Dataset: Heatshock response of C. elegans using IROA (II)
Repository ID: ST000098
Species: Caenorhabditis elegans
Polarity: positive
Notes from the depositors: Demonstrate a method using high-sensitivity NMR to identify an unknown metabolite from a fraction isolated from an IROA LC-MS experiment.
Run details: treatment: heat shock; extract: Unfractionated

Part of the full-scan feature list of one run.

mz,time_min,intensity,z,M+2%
270.243,11.30,4.8e7,-,-
284.290,11.30,4.0e7,-,-
271.246,11.30,3.5e7,-,-
84.081,11.30,2.7e7,1,-
272.249,11.30,2.4e7,-,-
283.286,11.30,2.2e7,-,-
272.290,11.32,2.2e7,-,-
271.286,11.32,2.1e7,-,-
84.081,11.32,2.5e7,-,-
219.196,11.35,6.7e7,1,1
236.222,11.35,2.9e7,1,1
466.293,11.35,2.0e7,-,-
83.060,11.37,3.6e7,-,-
83.060,11.41,4.5e7,-,-
531.417,11.41,6.9e7,-,-
509.343,11.42,1.2e8,-,-
508.340,11.42,9.2e7,-,-
510.346,11.42,7.1e7,1,13
532.420,11.42,6.0e7,1,2
530.413,11.42,5.7e7,-,-
529.410,11.42,4.1e7,-,-
528.407,11.42,2.4e7,-,-
83.060,11.45,4.8e7,-,-
84.081,11.45,2.5e7,-,-
83.060,11.50,4.0e7,-,-
84.081,11.53,2.2e7,-,-
84.081,11.60,2.4e7,-,-
547.359,11.63,1.2e8,-,-
546.356,11.63,8.8e7,-,-
548.362,11.63,8.0e7,1,16
571.439,11.63,5.2e7,-,-
572.443,11.63,5.2e7,-,-
570.436,11.63,4.5e7,-,-
573.446,11.63,3.6e7,1,2
569.433,11.63,3.2e7,-,-
568.429,11.63,2.0e7,-,-
83.060,11.63,4.7e7,-,-
523.359,11.69,3.9e7,-,-
522.356,11.69,3.5e7,-,-
524.362,11.69,2.3e7,1,13
